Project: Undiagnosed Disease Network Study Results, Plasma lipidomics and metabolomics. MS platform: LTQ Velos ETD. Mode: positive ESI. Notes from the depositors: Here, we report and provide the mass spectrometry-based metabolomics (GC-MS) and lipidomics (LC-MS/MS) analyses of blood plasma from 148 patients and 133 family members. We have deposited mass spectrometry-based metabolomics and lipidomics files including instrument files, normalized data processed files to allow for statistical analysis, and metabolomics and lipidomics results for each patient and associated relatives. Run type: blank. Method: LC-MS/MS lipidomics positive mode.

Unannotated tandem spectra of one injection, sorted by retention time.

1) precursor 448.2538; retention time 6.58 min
{97.1283, 15}
{99.0675, 27}
{111.1245, 11}
{113.1348, 12}
{115.0534, 15}
{123.1644, 18}
{169.0723, 32}
{187.1398, 11}
{204.1783, 13}
{289.3000, 12}
{290.2608, 16}
{318.2449, 34}
{385.1140, 11}
{412.3574, 12}
{413.2577, 39}
{429.4567, 17}
{430.3413, 52}
{431.2217, 100}

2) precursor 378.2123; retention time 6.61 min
{85.0711, 21}
{97.1358, 51}
{99.0257, 49}
{109.1404, 18}
{111.1253, 19}
{113.0788, 39}
{114.9623, 58}
{123.0878, 36}
{125.0259, 15}
{137.1160, 23}
{141.1053, 28}
{157.0840, 49}
{231.0901, 15}
{248.1535, 42}
{318.2915, 14}
{343.1833, 24}
{360.3057, 100}
{361.2450, 63}

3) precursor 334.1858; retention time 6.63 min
{97.0565, 24}
{99.0589, 25}
{111.0754, 16}
{113.1204, 25}
{115.1091, 29}
{123.1089, 14}
{127.0938, 10}
{141.1211, 11}
{149.1619, 19}
{157.1831, 18}
{164.1635, 10}
{167.1566, 11}
{169.0314, 34}
{171.1770, 22}
{274.2533, 11}
{299.2328, 12}
{316.2360, 52}
{317.2538, 100}

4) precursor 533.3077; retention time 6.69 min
{109.1011, 3}
{123.0807, 4}
{263.9009, 4}
{288.9092, 19}
{300.9103, 12}
{302.9090, 3}
{304.9043, 10}
{306.9187, 4}
{317.9129, 8}
{320.9200, 5}
{322.9147, 9}
{347.9224, 22}
{356.8482, 4}
{415.8601, 28}
{431.8514, 5}
{433.8685, 4}
{474.8720, 100}
{492.8826, 18}

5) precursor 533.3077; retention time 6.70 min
{403.2665, 16}
{415.7560, 21}
{433.2609, 9}
{445.2858, 17}
{457.4725, 8}
{471.3980, 8}
{473.2245, 38}
{473.9877, 38}
{475.0811, 43}
{487.4189, 11}
{489.3096, 11}
{492.9263, 12}
{497.4105, 19}
{498.2846, 12}
{514.6022, 11}
{515.4166, 100}
{516.3959, 36}
{524.8033, 39}

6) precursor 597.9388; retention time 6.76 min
{253.1729, 10}
{295.2063, 9}
{325.1561, 8}
{353.2133, 16}
{423.4306, 8}
{425.3836, 9}
{467.3657, 25}
{483.2969, 11}
{509.4241, 13}
{521.3981, 10}
{537.8663, 96}
{539.2906, 17}
{553.5616, 10}
{562.5469, 10}
{563.5181, 8}
{579.4687, 29}
{580.4144, 30}
{581.4714, 100}

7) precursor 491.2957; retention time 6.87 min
{111.0907, 10}
{113.0797, 10}
{123.1187, 15}
{157.1559, 14}
{236.2520, 7}
{248.2469, 11}
{362.2701, 31}
{403.3905, 9}
{415.2561, 9}
{418.3322, 7}
{432.3619, 20}
{434.3574, 8}
{447.4188, 7}
{457.3719, 15}
{473.3857, 26}
{474.4138, 100}
{475.2536, 59}
{483.8290, 12}

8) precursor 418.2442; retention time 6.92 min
{95.0847, 1}
{100.0452, 1}
{109.1011, 3}
{123.0806, 4}
{123.1164, 2}
{149.0239, 1}
{149.1339, 1}
{251.0466, 3}
{263.8996, 2}
{282.3410, 1}
{283.8580, 1}
{307.1089, 6}
{331.2950, 3}
{335.8306, 4}
{360.8394, 100}
{363.1686, 4}
{377.3413, 1}
{401.3041, 5}

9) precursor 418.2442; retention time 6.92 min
{151.1584, 6}
{275.2374, 7}
{289.1840, 4}
{293.2619, 5}
{307.1870, 4}
{319.0884, 4}
{331.2964, 20}
{359.2664, 13}
{361.2623, 8}
{361.9019, 4}
{363.1942, 74}
{373.3311, 7}
{377.3276, 6}
{383.3853, 9}
{384.2781, 6}
{391.4259, 5}
{401.3211, 100}
{402.2571, 15}

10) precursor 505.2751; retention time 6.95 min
{111.0230, 11}
{113.1187, 13}
{115.1539, 10}
{123.0791, 19}
{157.0579, 19}
{169.1148, 17}
{376.2120, 30}
{417.4611, 10}
{431.1371, 15}
{443.2752, 18}
{446.3135, 28}
{448.3703, 10}
{459.4230, 12}
{470.4474, 22}
{471.3225, 47}
{487.4120, 44}
{488.4073, 97}
{489.3172, 100}

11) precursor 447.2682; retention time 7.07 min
{99.0713, 19}
{113.1502, 12}
{115.0363, 16}
{123.1171, 16}
{141.0843, 39}
{169.1281, 27}
{204.1811, 13}
{289.1304, 23}
{290.1884, 31}
{308.3049, 12}
{318.1542, 30}
{403.3242, 31}
{412.3993, 12}
{413.3470, 32}
{429.4126, 12}
{430.4139, 58}
{431.2499, 100}
{439.6854, 12}

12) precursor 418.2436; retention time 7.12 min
{97.0643, 1}
{109.1015, 2}
{123.0805, 4}
{123.1168, 3}
{137.0968, 2}
{251.0445, 2}
{263.9015, 1}
{307.1086, 3}
{331.2941, 3}
{335.8329, 3}
{358.8350, 1}
{359.8541, 1}
{360.8390, 100}
{363.1719, 3}
{377.8404, 1}
{378.8514, 2}
{401.3069, 3}
{412.2773, 1}
